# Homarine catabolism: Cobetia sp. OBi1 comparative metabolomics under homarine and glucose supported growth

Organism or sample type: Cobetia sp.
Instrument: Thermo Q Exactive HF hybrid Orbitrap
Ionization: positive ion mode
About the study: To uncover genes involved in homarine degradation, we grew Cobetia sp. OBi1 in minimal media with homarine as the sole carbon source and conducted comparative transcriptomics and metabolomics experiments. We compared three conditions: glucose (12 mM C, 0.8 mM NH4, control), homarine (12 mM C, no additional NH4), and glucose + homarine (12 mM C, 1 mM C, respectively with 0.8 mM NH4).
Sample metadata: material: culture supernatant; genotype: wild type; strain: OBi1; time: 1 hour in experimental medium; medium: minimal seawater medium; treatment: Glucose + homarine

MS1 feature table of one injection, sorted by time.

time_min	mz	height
4.43	180.102	2.8e4
4.43	147.081	2.3e4
4.43	286.213	1.9e4
4.43	122.060	1.9e4
4.43	219.048	1.8e4
4.45	336.326	8.8e4
4.45	392.288	4.2e4
4.45	493.328	3.8e4
4.45	385.158	3.0e4
4.45	145.097	2.8e4
4.45	112.040	2.8e4
4.45	182.109	2.8e4
4.45	198.149	2.8e4
4.45	120.081	2.7e4
4.45	275.176	1.9e4
4.46	163.051	6.0e4
4.46	243.055	2.6e4
4.46	365.317	2.4e4
4.46	134.097	2.1e4
4.48	98.985	8.4e4
4.48	242.106	6.8e4
4.48	377.145	2.3e4
4.48	403.083	1.9e4
4.49	294.207	3.7e4
4.49	295.128	3.0e4
4.49	149.060	2.5e4
4.49	319.055	2.2e4
4.51	256.264	9.1e4
4.51	249.103	7.0e4
4.51	224.100	4.8e4
4.51	178.058	4.1e4
4.51	244.191	3.6e4
4.51	200.128	2.7e4
4.51	196.081	2.4e4
4.51	186.953	2.4e4
4.51	148.040	2.0e4
4.51	266.008	1.9e4
4.52	313.176	3.9e4
4.52	262.144	3.5e4
4.52	140.127	3.0e4
4.52	213.094	2.5e4
4.52	89.035	2.3e4
4.52	306.182	1.9e4
4.52	264.160	1.8e4
4.52	100.088	1.7e4
4.54	87.056	7.5e4
4.54	279.020	4.3e4
4.54	437.044	3.5e4
4.54	215.089	2.2e4
4.54	183.102	2.2e4
4.54	681.484	2.1e4
4.54	209.154	1.9e4
4.54	238.154	1.9e4
4.54	449.338	1.8e4
4.55	97.048	9.6e4
4.55	123.941	3.9e4
4.55	128.082	2.8e4
4.55	275.118	2.4e4
4.57	214.984	2.4e4
4.57	272.259	2.0e4
4.57	316.322	1.8e4
4.57	297.042	1.7e4
4.58	134.118	4.8e4
4.58	234.186	4.3e4
4.58	210.197	2.4e4
4.60	251.992	1.3e5
4.60	105.045	8.9e4
4.60	89.072	6.2e4
4.60	415.212	5.6e4
4.60	251.985	4.1e4
4.60	282.280	2.4e4
4.60	217.089	2.3e4
4.60	240.233	1.9e4
4.60	72.065	1.7e4
4.61	88.051	2.0e4
4.61	68.050	2.0e4
4.63	368.048	3.3e4
4.63	337.330	2.9e4
4.63	103.956	2.6e4
4.63	274.093	2.3e4
4.63	246.088	2.0e4
4.64	120.102	1.5e5
4.64	140.011	3.6e4
4.64	278.203	2.3e4
4.64	148.994	2.3e4
4.64	198.186	2.1e4
4.64	384.359	2.0e4
4.66	371.093	3.2e4
4.66	319.055	2.1e4
4.66	184.038	1.9e4
4.66	150.113	1.9e4
4.66	126.044	1.9e4
4.66	93.035	1.9e4
4.67	223.977	1.3e5
4.67	180.109	7.7e4
4.67	284.295	3.7e4
4.67	227.071	3.4e4
4.67	225.030	3.2e4
4.67	192.945	2.6e4
4.67	243.207	2.6e4
4.67	406.057	2.5e4
4.67	120.056	1.8e4
4.69	78.035	5.8e4
4.69	165.091	1.9e4
4.71	309.984	3.5e4
4.71	115.095	2.2e4
4.71	182.191	2.1e4
4.72	202.217	2.1e4
4.72	226.108	1.8e4
4.72	187.087	1.7e4
4.74	105.045	8.3e4
4.74	307.986	6.0e4
4.74	355.369	3.7e4
4.74	116.127	2.9e4
4.74	164.007	2.3e4
4.74	167.107	1.9e4
4.75	107.967	1.2e5
4.75	366.374	3.1e4
4.75	178.123	2.5e4
4.75	72.045	2.3e4
4.75	186.113	2.3e4
4.77	120.064	8.0e4
4.77	178.079	4.9e4
4.77	310.311	3.6e4
4.77	193.134	3.6e4
4.77	213.065	3.4e4
4.77	147.081	2.4e4
4.77	438.380	2.3e4
4.77	88.088	2.1e4
4.77	174.186	1.8e4
4.77	421.336	1.8e4
4.78	98.057	4.4e4
4.78	330.264	2.4e4
4.78	97.085	2.0e4
4.80	240.142	8.7e4
4.80	128.131	6.5e4
4.80	172.097	5.0e4
4.80	302.991	3.0e4
4.80	231.251	2.0e4
4.81	134.090	8.4e4
4.81	220.134	7.5e4
4.81	105.034	2.0e4
4.83	105.045	8.5e4
4.83	182.109	5.5e4
4.83	169.097	2.1e4
4.83	217.118	2.0e4
4.84	135.097	1.0e5
4.84	231.077	5.7e4
4.84	180.096	4.2e4
4.84	151.092	2.9e4
4.84	198.113	2.2e4
4.84	175.098	1.7e4
4.86	133.084	5.6e4
4.86	113.046	3.1e4
4.86	150.086	3.1e4
4.86	93.035	1.8e4
4.86	189.124	1.6e4
4.87	141.047	1.2e5
4.87	96.056	5.4e4
4.87	85.052	3.6e4
4.87	155.045	3.4e4
4.87	126.078	3.4e4
4.87	170.082	3.2e4
4.87	210.197	3.0e4
4.87	97.051	3.0e4
4.87	84.082	2.4e4
4.87	108.045	2.2e4
4.87	260.150	2.2e4
4.87	171.138	2.1e4
4.89	212.074	6.0e4
4.89	216.124	2.9e4
4.89	70.041	2.4e4
4.89	168.066	2.3e4
4.89	110.097	2.2e4
4.90	166.080	5.3e4
4.90	190.144	5.3e4
4.90	521.359	5.0e4
4.90	158.082	3.9e4
4.90	144.066	3.7e4
4.90	121.029	3.1e4
4.90	332.186	2.7e4
4.90	156.139	2.4e4
4.90	199.054	2.3e4
4.90	153.091	1.8e4
4.92	127.051	1.1e5
4.92	226.160	3.2e4
4.92	334.311	2.5e4
4.92	148.040	2.4e4
4.92	73.085	2.2e4
4.92	170.027	2.1e4
4.92	167.107	2.0e4
4.93	112.051	5.0e4
4.93	182.103	4.7e4
4.93	189.135	4.2e4
4.93	189.066	4.0e4
4.93	449.338	3.1e4
4.93	202.108	2.9e4
4.93	176.092	2.4e4
4.93	115.051	2.3e4
4.93	68.050	2.0e4
4.93	464.374	1.7e4
4.95	312.196	1.0e5
4.95	259.148	5.6e4
4.95	399.109	4.7e4
4.95	126.092	2.7e4
4.95	365.317	2.5e4
4.95	153.066	2.4e4
4.95	384.359	2.3e4
4.95	358.234	2.0e4
4.96	165.076	4.6e4
4.96	343.174	3.0e4
4.96	215.139	3.0e4
4.96	155.082	2.8e4
4.96	127.125	2.7e4
4.96	240.233	2.4e4
4.96	407.050	2.4e4
4.96	155.118	2.4e4
4.96	316.285	2.3e4
4.96	226.108	2.3e4
4.96	282.031	2.3e4
4.96	156.077	2.0e4
4.96	122.061	1.9e4
4.98	166.087	6.2e4
4.98	100.040	5.3e4
4.98	247.166	3.9e4
4.98	228.123	2.9e4
4.98	204.124	2.5e4
4.98	377.144	2.0e4
4.98	273.127	1.9e4
4.98	175.098	1.9e4
4.98	141.102	1.6e4
4.99	120.081	5.5e4
4.99	129.066	4.1e4
4.99	84.082	1.8e4
5.01	721.507	2.0e4
5.01	209.154	1.8e4
5.01	361.184	1.7e4
5.02	210.134	3.1e4
5.02	172.153	2.8e4
5.04	233.112	2.6e4
5.04	154.123	2.3e4
5.04	200.129	2.1e4
5.05	114.067	6.4e4
5.05	258.280	3.7e4
5.05	330.264	3.1e4
5.05	286.213	2.7e4
5.05	145.097	2.3e4
5.05	186.197	2.2e4
5.05	295.128	2.0e4
5.07	312.041	4.3e4
5.07	314.147	3.3e4
5.07	198.113	3.2e4
5.07	230.093	3.2e4
5.07	124.076	3.0e4
5.07	101.080	2.8e4
5.07	134.097	2.4e4
5.07	123.041	2.4e4
5.07	77.039	2.1e4
5.08	382.131	1.3e5
5.08	127.125	7.2e4
5.08	93.045	5.2e4
5.08	473.265	4.4e4
5.08	156.991	3.5e4
5.08	151.012	3.0e4
5.08	273.254	2.6e4
5.10	62.061	1.5e5
5.10	338.057	7.9e4
5.10	268.155	7.3e4
5.10	279.125	4.8e4
5.10	472.177	3.3e4
5.10	324.217	2.2e4
5.12	225.208	1.1e5
5.12	89.108	1.0e5
5.12	354.052	9.4e4
5.12	149.014	5.3e4
5.12	412.235	3.3e4
5.12	226.054	2.9e4
5.13	310.045	4.7e4
5.15	326.175	9.4e4
5.16	93.041	1.5e5
5.16	391.285	1.3e5
5.16	142.087	1.2e5
5.16	369.135	8.9e4
5.16	450.194	8.7e4
5.16	140.144	7.5e4
5.16	340.084	7.2e4
5.16	173.131	6.3e4
5.16	84.056	6.1e4
5.16	211.108	5.8e4
5.17	360.180	1.5e5
5.17	65.027	6.0e4
5.17	104.037	5.0e4
5.19	376.141	8.0e4
5.21	105.045	9.1e4
5.21	375.157	6.9e4
5.22	313.144	1.1e5
5.23	114.055	1.1e5
5.25	225.033	1.5e5
5.25	314.092	1.4e5
5.25	131.118	1.2e5
5.26	240.104	1.1e5
5.28	100.113	1.5e5
5.28	272.970	1.3e5
5.73	138.014	1.4e5
5.78	285.168	9.6e4
5.78	106.053	9.2e4
5.81	241.110	9.6e4
5.82	355.935	1.2e5
5.84	66.035	7.4e4
5.84	460.270	6.5e4
5.86	85.077	1.5e5
5.87	165.114	1.3e5
5.87	105.045	1.2e5
5.87	398.995	8.8e4
5.87	137.904	6.8e4
5.89	157.134	9.7e4
5.89	131.163	6.8e4
5.89	242.106	6.7e4
5.89	436.343	5.2e4
5.90	98.097	9.8e4
5.90	415.212	6.2e4
5.90	520.356	5.9e4
5.90	112.076	5.9e4
5.90	388.212	5.3e4
5.92	343.296	1.1e5
5.92	294.124	7.9e4
5.92	88.113	4.6e4
5.96	405.054	5.8e4
5.96	336.327	5.8e4
5.96	65.027	4.8e4
5.96	383.114	4.6e4
5.96	227.862	4.4e4
5.98	383.400	9.6e4
5.98	136.087	3.9e4
5.98	172.097	3.4e4
5.99	376.141	6.8e4
5.99	339.182	5.8e4
5.99	708.512	5.1e4
6.01	313.997	5.4e4
6.01	246.243	3.5e4
6.01	291.273	2.1e4
6.02	105.045	8.6e4
6.02	158.097	2.9e4
6.02	398.375	2.6e4
6.02	136.076	2.1e4
6.02	469.939	2.1e4
6.02	213.065	1.7e4
6.04	275.278	3.2e4
6.04	89.035	1.9e4
6.05	391.961	2.8e4
6.05	101.080	2.5e4
6.07	214.984	2.1e4
6.07	164.067	2.0e4
6.09	204.044	3.5e4
6.09	67.030	1.8e4
6.10	146.118	2.7e4
6.10	211.170	2.0e4
6.10	127.123	2.0e4
6.10	148.097	2.0e4
6.10	156.139	1.8e4
6.12	126.077	2.8e4
6.12	162.103	2.5e4
6.12	428.276	2.2e4
6.12	215.089	1.8e4
6.13	68.050	2.5e4
6.13	136.051	2.1e4
6.13	105.034	2.1e4
6.13	262.144	2.0e4
6.13	272.259	1.8e4
6.15	112.062	1.2e5
6.15	105.045	7.1e4
6.15	369.135	6.3e4
6.15	176.129	2.1e4
6.15	120.081	1.9e4
6.15	108.045	1.9e4
6.16	120.056	3.3e4
6.16	431.385	3.0e4
6.16	365.317	2.4e4
6.16	115.095	2.3e4
6.16	256.166	2.3e4
6.16	282.031	2.2e4
6.16	187.087	2.0e4
6.16	135.067	2.0e4
6.16	399.395	1.9e4
6.18	133.064	3.8e4
6.18	198.149	2.3e4
6.18	134.097	2.2e4
6.18	116.127	2.0e4
6.18	159.031	2.0e4
6.18	150.113	2.0e4
6.18	279.020	1.9e4
6.18	155.107	1.9e4
6.18	359.205	1.8e4
6.18	170.027	1.7e4
6.20	103.087	8.1e4
6.20	84.082	2.0e4
6.21	366.374	1.7e4
6.23	137.046	6.0e4
6.23	161.096	5.3e4
6.23	203.101	3.2e4
